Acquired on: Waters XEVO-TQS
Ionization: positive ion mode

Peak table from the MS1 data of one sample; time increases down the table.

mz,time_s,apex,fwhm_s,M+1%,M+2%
113.992,135,2.0e7,164,-,-
120.799,135,2.0e7,16,-,-
121.240,135,2.0e7,16,-,-
121.114,135,1.9e7,16,-,-
121.303,135,1.6e7,16,-,-
120.673,135,1.6e7,18,-,-
120.610,135,1.5e7,18,-,-
121.366,135,8.5e6,10,-,-
283.272,135,7.5e6,26,-,-
414.594,135,6.6e6,12,-,-
113.929,137,2.1e7,164,-,-
114.118,137,2.1e7,162,-,-
114.181,137,2.1e7,170,-,-
114.244,137,2.1e7,162,-,-
114.307,137,1.9e7,150,-,-
113.677,137,1.8e7,150,-,-
113.613,137,1.8e7,138,-,-
113.866,139,1.9e7,164,-,-
114.433,139,7.7e6,16,-,-
112.920,139,6.9e6,10,-,-
414.405,139,6.9e6,30,-,-
131.577,141,8.2e6,36,-,-
282.264,141,7.6e6,32,-,-
429.213,147,7.1e6,14,-,-
281.760,149,8.2e6,32,-,-
132.333,149,8.1e6,32,-,-
194.791,151,1.3e7,10,-,-
283.083,151,7.8e6,18,-,-
283.020,151,7.2e6,16,-,-
194.854,153,1.4e7,18,-,-
194.917,153,1.3e7,16,-,-
195.358,153,9.5e6,10,-,-
367.650,155,8.9e6,20,-,-
368.280,155,7.7e6,10,-,-
461.789,157,1.0e7,118,-,-
461.852,157,9.4e6,104,-,-
115.063,161,1.7e7,8,-,-
114.937,161,1.6e7,8,-,-
115.189,161,1.4e7,8,-,-
114.811,161,1.4e7,8,-,-
114.748,161,1.3e7,8,-,-
114.685,161,1.3e7,8,-,-
462.041,161,9.8e6,104,-,-
239.222,163,3.8e7,14,-,-
239.159,163,3.7e7,12,-,-
239.096,163,3.6e7,12,-,-
239.285,163,3.6e7,14,-,-
238.907,163,3.4e7,12,-,-
239.348,163,3.3e7,12,-,-
239.033,163,3.3e7,14,-,-
238.970,163,3.2e7,12,50,-
238.780,163,2.9e7,14,-,-
238.843,163,2.8e7,14,-,-
238.654,163,2.6e7,14,-,-
238.717,163,2.6e7,14,-,-
238.591,163,2.4e7,12,-,-
239.411,163,2.4e7,14,-,-
422.155,163,1.3e7,44,-,-
422.344,163,1.2e7,44,-,-
428.015,163,1.2e7,26,-,-
422.029,163,1.1e7,34,-,-
303.564,163,9.8e6,64,-,-
461.915,163,9.6e6,112,-,-
281.886,163,8.6e6,60,-,-
422.470,165,1.3e7,42,-,-
428.078,165,1.1e7,26,-,-
427.952,165,1.0e7,30,-,-
427.889,165,9.8e6,24,-,-
422.596,167,1.2e7,42,-,-
132.081,167,1.1e7,106,-,-
427.763,167,1.0e7,24,-,-
428.267,167,1.0e7,32,-,-
427.700,167,9.4e6,20,-,-
422.281,169,1.5e7,42,-,-
428.330,169,1.3e7,36,-,-
422.659,169,1.2e7,30,-,-
421.966,169,1.2e7,30,-,-
428.204,169,1.1e7,32,-,-
427.826,169,1.1e7,22,-,-
428.141,169,1.0e7,30,-,-
421.840,169,1.0e7,24,-,-
422.533,171,1.4e7,42,-,-
422.218,171,1.3e7,40,-,-
131.703,171,1.1e7,86,-,-
131.892,173,1.2e7,98,-,-
131.766,173,1.1e7,94,-,-
489.008,175,1.1e7,42,-,-
421.903,175,1.0e7,28,-,-
461.600,177,1.4e7,136,-,-
131.829,177,1.2e7,86,-,-
282.201,177,1.1e7,78,-,-
282.138,177,9.9e6,70,-,-
499.846,179,1.2e7,38,-,-
365.948,181,1.2e7,34,-,-
132.207,181,1.2e7,94,-,-
499.783,181,1.0e7,12,-,-
366.390,184,1.7e7,54,-,-
366.201,184,1.4e7,44,-,-
261.215,184,1.3e7,40,-,-
261.152,184,1.2e7,28,-,-
